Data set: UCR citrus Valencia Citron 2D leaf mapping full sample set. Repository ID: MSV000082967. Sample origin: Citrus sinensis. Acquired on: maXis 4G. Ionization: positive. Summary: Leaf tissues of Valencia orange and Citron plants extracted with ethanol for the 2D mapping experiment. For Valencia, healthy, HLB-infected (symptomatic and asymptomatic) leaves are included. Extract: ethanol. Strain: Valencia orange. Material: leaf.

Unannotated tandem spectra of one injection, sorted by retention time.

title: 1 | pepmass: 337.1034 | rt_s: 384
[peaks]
{337.1050, 100%}
{211.0509, 18%}
{169.0187, 15%}
{320.8950, 13%}
{230.8403, 13%}
{331.9326, 13%}
{176.8903, 12%}
{302.3010, 12%}
{177.0865, 11%}
{277.9947, 11%}
{294.9030, 11%}
{278.9220, 10%}
{314.9489, 10%}
{159.1164, 9%}
{84.9543, 9%}
{259.1147, 9%}
{223.1325, 8%}
{187.0946, 6%}
{335.2228, 6%}
END

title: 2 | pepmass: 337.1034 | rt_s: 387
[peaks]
{337.1048, 100%}
{269.9373, 19%}
{261.1832, 17%}
{280.9474, 16%}
{95.0840, 14%}
{258.0396, 13%}
{297.0610, 13%}
{335.2501, 12%}
{259.9749, 11%}
{193.9945, 9%}
{264.8256, 9%}
{273.9371, 9%}
{131.9772, 9%}
{193.0739, 9%}
{248.8867, 9%}
{118.9897, 9%}
{310.2635, 9%}
{145.1010, 8%}
{216.8469, 8%}
{219.1602, 8%}
{279.0538, 8%}
{283.0304, 8%}
END

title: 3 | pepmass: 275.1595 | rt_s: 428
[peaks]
{275.1578, 100%}
{81.0695, 11%}
{135.1184, 10%}
{198.0177, 10%}
{233.0736, 9%}
{111.0776, 8%}
{251.1285, 8%}
{124.0826, 8%}
{222.0653, 8%}
{255.1233, 8%}
{216.0120, 8%}
{159.9210, 8%}
{168.0613, 8%}
{205.0560, 8%}
{228.0515, 8%}
{222.0042, 7%}
{261.0649, 7%}
{95.0821, 7%}
{232.0304, 7%}
{250.9753, 7%}
{265.0946, 7%}
{123.1145, 6%}
END

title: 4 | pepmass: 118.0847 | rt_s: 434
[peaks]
{118.0848, 100%}
{100.0725, 7%}
{94.9401, 5%}
END

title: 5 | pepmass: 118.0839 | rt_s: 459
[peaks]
{118.0845, 100%}
{76.9353, 12%}
{94.9412, 12%}
{90.0100, 11%}
END

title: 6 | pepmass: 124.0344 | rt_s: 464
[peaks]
{124.0852, 100%}
{124.0442, 20%}
{123.0871, 13%}
{123.9991, 12%}
{123.0735, 11%}
END

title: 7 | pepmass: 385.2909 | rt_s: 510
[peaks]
{385.2900, 100%}
{249.9939, 11%}
{312.0146, 5%}
{311.9436, 5%}
{131.9947, 5%}
{174.8928, 4%}
{311.0641, 4%}
END

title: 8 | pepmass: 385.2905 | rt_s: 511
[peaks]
{385.2921, 100%}
{177.0509, 7%}
{180.0450, 5%}
{198.0220, 5%}
{221.1104, 5%}
{339.3577, 5%}
{250.0580, 4%}
{149.0746, 4%}
{178.9896, 4%}
{235.0207, 4%}
{291.0685, 4%}
{241.9975, 3%}
{213.2177, 3%}
{285.1292, 3%}
{341.2963, 3%}
{369.1289, 3%}
{341.2477, 2%}
{254.0390, 2%}
{298.1605, 2%}
{345.9450, 2%}
{315.1140, 2%}
{336.8435, 2%}
END

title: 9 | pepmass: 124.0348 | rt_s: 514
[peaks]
{124.0366, 100%}
{96.0415, 29%}
END

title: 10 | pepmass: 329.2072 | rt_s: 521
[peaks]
{329.2094, 100%}
{305.2499, 13%}
{253.9915, 10%}
{98.9866, 10%}
{184.9249, 10%}
{183.0388, 9%}
{81.0676, 8%}
{197.1674, 8%}
{288.0221, 8%}
{77.0030, 8%}
{293.0805, 8%}
{161.0874, 7%}
{227.9355, 7%}
{177.1100, 7%}
{235.9612, 7%}
{289.9135, 6%}
{315.0249, 6%}
{97.0990, 6%}
{253.9485, 6%}
{303.1824, 6%}
{244.9522, 5%}
{317.0773, 5%}
END

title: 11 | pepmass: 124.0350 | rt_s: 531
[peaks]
{124.0351, 100%}
{111.0163, 42%}
{115.9661, 34%}
{99.9462, 23%}
END

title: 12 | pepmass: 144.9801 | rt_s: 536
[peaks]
{121.9637, 100%}
{144.9816, 70%}
{131.9620, 14%}
{84.9534, 10%}
{103.9523, 8%}
{140.0277, 7%}
{123.9627, 7%}
{117.9147, 6%}
{132.9633, 5%}
END

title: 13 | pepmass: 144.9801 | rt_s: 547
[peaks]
{121.9642, 100%}
{144.9766, 37%}
{131.9626, 21%}
{86.0425, 8%}
{104.0424, 7%}
{102.9667, 5%}
{123.9603, 3%}
END

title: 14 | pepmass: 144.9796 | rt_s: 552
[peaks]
{121.9633, 100%}
{144.9789, 55%}
{131.9621, 23%}
{134.0257, 6%}
{84.9568, 6%}
{123.9621, 4%}
END

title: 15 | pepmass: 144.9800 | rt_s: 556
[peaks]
{121.9637, 100%}
{131.9588, 22%}
{144.9785, 11%}
{132.0701, 6%}
{84.9580, 4%}
{117.9564, 4%}
END

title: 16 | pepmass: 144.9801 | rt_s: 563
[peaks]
{121.9638, 100%}
{144.9826, 27%}
{131.9602, 20%}
{84.9638, 11%}
{125.9905, 8%}
{123.9636, 5%}
END

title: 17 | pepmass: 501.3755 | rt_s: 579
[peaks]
{501.3690, 100%}
{481.0231, 10%}
{411.3575, 9%}
{415.3268, 9%}
{152.9877, 8%}
{434.9372, 8%}
{439.8451, 8%}
{151.0060, 7%}
{285.1059, 7%}
{399.2034, 7%}
{499.2541, 7%}
{196.0582, 7%}
{325.7938, 7%}
{458.1359, 6%}
{337.1918, 6%}
{285.0753, 5%}
{496.9263, 5%}
END

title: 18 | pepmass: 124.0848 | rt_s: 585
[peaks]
{124.0842, 100%}
{83.0676, 8%}
END

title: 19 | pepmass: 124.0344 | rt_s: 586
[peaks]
{79.0499, 100%}
END

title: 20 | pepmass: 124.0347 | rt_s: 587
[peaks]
{124.0331, 100%}
{107.0603, 37%}
{110.9376, 28%}
END

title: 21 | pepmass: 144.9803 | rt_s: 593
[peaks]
{121.9644, 100%}
{144.9789, 74%}
{131.9595, 16%}
{133.9576, 9%}
{143.0824, 8%}
{123.9635, 6%}
{98.9700, 5%}
END

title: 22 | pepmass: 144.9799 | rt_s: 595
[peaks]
{121.9642, 100%}
{144.9800, 65%}
{131.9602, 36%}
{85.0377, 9%}
{132.9555, 8%}
{104.9553, 6%}
{84.9569, 6%}
{121.9288, 5%}
{116.9790, 5%}
END

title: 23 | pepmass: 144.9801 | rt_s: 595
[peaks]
{121.9643, 100%}
{144.9811, 57%}
{131.9588, 16%}
{123.9647, 8%}
{132.8807, 5%}
{85.0455, 4%}
END

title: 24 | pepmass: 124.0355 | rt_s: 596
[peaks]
{124.0339, 100%}
{83.0622, 17%}
END

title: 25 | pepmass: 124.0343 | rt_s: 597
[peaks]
{124.0330, 100%}
{83.0539, 19%}
{111.9993, 18%}
{81.9619, 13%}
END

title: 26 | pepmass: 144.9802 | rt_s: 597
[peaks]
{121.9639, 100%}
{144.9792, 68%}
{131.9594, 21%}
{123.9608, 21%}
{133.9531, 10%}
{84.9583, 9%}
{84.0869, 8%}
END

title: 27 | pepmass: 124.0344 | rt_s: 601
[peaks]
{124.0345, 100%}
{115.9620, 57%}
END

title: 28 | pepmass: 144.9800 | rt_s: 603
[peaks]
{121.9643, 100%}
{144.9816, 34%}
{131.9599, 31%}
{123.9660, 10%}
{124.0222, 6%}
{93.9502, 4%}
{103.0482, 4%}
{122.9673, 3%}
END

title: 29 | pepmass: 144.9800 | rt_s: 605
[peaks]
{121.9634, 100%}
{85.0377, 20%}
{131.9609, 20%}
{84.9579, 14%}
{144.9802, 13%}
{123.9590, 12%}
{117.9554, 6%}
{122.9670, 6%}
{125.9472, 4%}
END

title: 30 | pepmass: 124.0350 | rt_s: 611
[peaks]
{124.0347, 100%}
{115.9622, 34%}
{120.9707, 27%}
END

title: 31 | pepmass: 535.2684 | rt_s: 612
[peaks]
{535.2680, 100%}
{447.2196, 13%}
{419.2186, 10%}
{434.2510, 7%}
{435.2623, 6%}
{405.2104, 5%}
{433.2347, 5%}
{207.9767, 4%}
{419.1823, 4%}
{153.9918, 4%}
{506.2249, 3%}
{95.0476, 3%}
{434.1992, 3%}
{532.3344, 3%}
{210.1180, 3%}
{151.0103, 3%}
{509.3040, 3%}
{520.2552, 3%}
{521.1993, 3%}
{248.8934, 3%}
{261.0166, 3%}
{292.1377, 3%}
END

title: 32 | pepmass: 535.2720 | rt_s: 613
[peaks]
{535.2702, 100%}
{433.2172, 11%}
{447.2251, 9%}
{507.2814, 7%}
{435.2522, 6%}
{419.2248, 5%}
{420.2341, 4%}
{506.2318, 4%}
{461.2535, 4%}
{448.2176, 3%}
{434.2534, 3%}
{390.1871, 3%}
{396.8410, 2%}
{404.1994, 2%}
{474.2585, 2%}
{501.6121, 2%}
{269.0780, 2%}
{262.1278, 2%}
{279.2043, 2%}
{381.7963, 2%}
{392.1838, 2%}
{431.0948, 2%}
END

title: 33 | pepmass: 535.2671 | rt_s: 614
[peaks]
{535.2698, 100%}
{435.2532, 6%}
{405.2050, 6%}
{419.2232, 4%}
{448.2224, 4%}
{447.2209, 4%}
{433.2058, 3%}
{420.2335, 3%}
{507.2549, 3%}
{434.2406, 2%}
{421.2314, 2%}
{289.1345, 2%}
{436.7950, 2%}
{507.6754, 2%}
{533.3948, 2%}
{462.2350, 2%}
{165.1106, 2%}
{191.9946, 2%}
{503.9605, 1%}
{403.1983, 1%}
{422.2480, 1%}
{335.1161, 1%}
END

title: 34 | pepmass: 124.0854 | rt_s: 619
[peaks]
{124.0847, 100%}
{123.9648, 27%}
{124.0354, 10%}
{123.0773, 5%}
END

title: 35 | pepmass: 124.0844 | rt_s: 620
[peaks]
{124.0844, 100%}
{119.9596, 7%}
END

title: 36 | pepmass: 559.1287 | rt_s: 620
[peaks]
{559.1267, 100%}
{439.9598, 3%}
{177.0134, 3%}
{372.1067, 3%}
{472.9611, 3%}
{341.1856, 2%}
{302.0681, 2%}
{123.0370, 2%}
{225.0591, 2%}
{543.4901, 2%}
{418.3321, 2%}
{473.8596, 2%}
{491.0389, 2%}
{356.9108, 2%}
{254.0406, 2%}
{300.0678, 2%}
{374.1044, 2%}
{225.0397, 2%}
{227.0397, 2%}
{300.9692, 2%}
{371.1006, 2%}
{455.1643, 2%}
END

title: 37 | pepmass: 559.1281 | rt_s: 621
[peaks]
{559.1288, 100%}
{372.0996, 5%}
{371.1086, 4%}
{373.1119, 4%}
{192.0027, 2%}
{223.0600, 2%}
{224.0938, 2%}
{356.0882, 2%}
{307.1106, 2%}
{511.9832, 2%}
{519.0240, 2%}
{545.9456, 2%}
{227.0671, 2%}
{393.0055, 2%}
{489.2862, 2%}
{515.3113, 2%}
{125.0580, 2%}
{199.1639, 2%}
{165.0472, 2%}
{535.3135, 2%}
{542.8969, 2%}
{374.1114, 1%}
END

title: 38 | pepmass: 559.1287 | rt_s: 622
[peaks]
{559.1285, 100%}
{400.8822, 6%}
{224.0680, 5%}
{235.9636, 5%}
{345.4142, 5%}
{405.2963, 5%}
{461.7307, 5%}
{168.9347, 4%}
{301.0516, 4%}
{307.0057, 4%}
{244.0807, 4%}
{286.9998, 4%}
{557.3444, 4%}
{251.9603, 4%}
{503.3524, 4%}
{557.4092, 4%}
{277.0816, 4%}
{281.8980, 4%}
{373.0924, 4%}
{470.8351, 4%}
{493.1907, 4%}
{535.2192, 4%}
END

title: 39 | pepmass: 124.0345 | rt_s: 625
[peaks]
{124.0380, 100%}
{82.9464, 20%}
{83.0556, 16%}
END

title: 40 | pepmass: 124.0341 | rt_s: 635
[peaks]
{124.0331, 100%}
{83.0588, 24%}
END

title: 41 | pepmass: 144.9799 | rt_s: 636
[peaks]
{121.9628, 100%}
{144.9812, 38%}
{131.9593, 26%}
{133.9566, 9%}
{123.9624, 8%}
{86.0379, 4%}
END

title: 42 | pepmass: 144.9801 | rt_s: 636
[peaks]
{121.9639, 100%}
{144.9802, 57%}
{131.9596, 21%}
{123.9618, 8%}
{104.0493, 3%}
END

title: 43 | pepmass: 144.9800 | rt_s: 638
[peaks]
{121.9642, 100%}
{144.9794, 40%}
{131.9589, 21%}
{123.9633, 14%}
END

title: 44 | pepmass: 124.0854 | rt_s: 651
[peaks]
{124.0837, 100%}
{115.9624, 6%}
END

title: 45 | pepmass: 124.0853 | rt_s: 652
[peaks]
{124.0845, 100%}
{102.9531, 7%}
{119.9573, 6%}
{84.9311, 5%}
END

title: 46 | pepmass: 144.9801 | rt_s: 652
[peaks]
{121.9637, 100%}
{144.9803, 24%}
{131.9588, 16%}
{123.9704, 4%}
END

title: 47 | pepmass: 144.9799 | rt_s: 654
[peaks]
{121.9638, 100%}
{144.9816, 68%}
{131.9604, 28%}
{123.9608, 11%}
{122.9654, 4%}
END

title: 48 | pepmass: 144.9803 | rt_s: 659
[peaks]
{121.9638, 100%}
{144.9794, 58%}
{131.9597, 19%}
{123.9613, 10%}
END

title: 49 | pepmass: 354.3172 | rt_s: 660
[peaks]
{331.2992, 100%}
{313.2876, 75%}
{332.3106, 54%}
{354.3198, 48%}
{75.0233, 33%}
{131.0896, 19%}
{178.8994, 16%}
{242.8844, 15%}
{248.2438, 15%}
{295.1094, 15%}
{269.9622, 14%}
{329.1921, 13%}
{121.0308, 12%}
{131.0699, 12%}
{125.0315, 12%}
{149.0955, 12%}
{319.0922, 12%}
{148.0886, 11%}
{260.0397, 11%}
{101.0363, 11%}
{314.2932, 11%}
{264.1742, 10%}
END

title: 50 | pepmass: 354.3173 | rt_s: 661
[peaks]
{331.2984, 100%}
{354.3179, 86%}
{313.2947, 55%}
{332.3053, 32%}
{333.2945, 20%}
{82.0718, 13%}
{141.0914, 12%}
{115.0515, 12%}
{296.2908, 12%}
{335.1742, 12%}
{139.1452, 10%}
{127.0914, 9%}
{135.0007, 9%}
{220.9165, 9%}
{297.0542, 9%}
{339.1501, 9%}
{131.0903, 9%}
{172.0607, 9%}
{224.1517, 9%}
{271.9986, 9%}
{333.9725, 9%}
{77.0055, 8%}
END

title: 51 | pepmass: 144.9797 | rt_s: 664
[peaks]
{121.9634, 100%}
{144.9802, 45%}
{131.9597, 19%}
{123.9653, 7%}
END

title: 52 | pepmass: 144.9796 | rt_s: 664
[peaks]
{121.9628, 100%}
{144.9799, 37%}
{131.9611, 20%}
{123.9627, 9%}
{118.9670, 5%}
{117.9290, 3%}
{103.9574, 3%}
END

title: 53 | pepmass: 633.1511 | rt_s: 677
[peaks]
{633.1511, 100%}
{373.0960, 10%}
{357.0704, 6%}
{372.1005, 4%}
{375.1119, 4%}
{223.0663, 3%}
{371.0995, 3%}
{410.8972, 3%}
{277.9081, 3%}
{628.8605, 3%}
{285.0258, 3%}
{367.3036, 3%}
{271.9734, 3%}
{299.0632, 3%}
{318.0517, 3%}
{374.1031, 3%}
{443.3225, 3%}
{268.9865, 2%}
{299.0884, 2%}
{629.4658, 2%}
{355.0629, 2%}
{464.1799, 2%}
END

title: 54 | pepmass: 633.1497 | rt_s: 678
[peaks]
{633.1495, 100%}
{373.0947, 3%}
{223.0551, 3%}
{373.1269, 3%}
{211.0061, 2%}
{553.9261, 2%}
{273.8813, 2%}
{613.0322, 2%}
{145.0927, 2%}
{297.9046, 2%}
{240.0960, 2%}
{552.9609, 2%}
{287.0172, 2%}
{299.0598, 2%}
{301.0623, 2%}
{372.0922, 2%}
{446.1077, 2%}
{196.0005, 2%}
{226.0421, 2%}
{215.9981, 2%}
{253.1078, 2%}
{263.9187, 1%}
END

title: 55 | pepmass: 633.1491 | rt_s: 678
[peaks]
{633.1497, 100%}
{372.0956, 5%}
{371.1006, 5%}
{581.8960, 4%}
{375.0878, 3%}
{191.9754, 3%}
{211.0056, 3%}
{169.0332, 3%}
{241.1028, 3%}
{629.2458, 3%}
{301.0607, 3%}
{353.1239, 3%}
{373.0891, 3%}
{487.4648, 3%}
{226.0381, 2%}
{281.0466, 2%}
{166.8951, 2%}
{299.0795, 2%}
{447.1223, 2%}
{583.0884, 2%}
{297.0771, 2%}
{433.0775, 2%}
END

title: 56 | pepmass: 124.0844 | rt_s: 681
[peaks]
{124.0839, 100%}
{107.0561, 4%}
{118.9680, 4%}
{116.9686, 3%}
{105.9549, 3%}
END

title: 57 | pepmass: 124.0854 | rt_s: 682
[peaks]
{124.0845, 100%}
{116.9731, 3%}
END

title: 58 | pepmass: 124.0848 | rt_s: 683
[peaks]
{124.0849, 100%}
{124.0352, 13%}
{123.0883, 12%}
{123.9573, 8%}
END

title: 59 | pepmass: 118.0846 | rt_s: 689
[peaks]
{118.0844, 100%}
{76.9286, 5%}
END

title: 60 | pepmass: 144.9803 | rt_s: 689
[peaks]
{121.9639, 100%}
{144.9802, 40%}
{131.9590, 20%}
{123.9635, 6%}
{133.9581, 3%}
END

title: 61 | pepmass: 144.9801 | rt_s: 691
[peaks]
{121.9639, 100%}
{144.9800, 55%}
{131.9604, 13%}
{123.9635, 11%}
{133.9600, 7%}
END

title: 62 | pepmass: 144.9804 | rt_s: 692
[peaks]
{121.9643, 100%}
{131.9600, 33%}
{144.9814, 21%}
{123.9616, 6%}
END

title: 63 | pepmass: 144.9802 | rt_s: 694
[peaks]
{121.9638, 100%}
{144.9788, 36%}
{131.9592, 21%}
{123.9620, 7%}
END
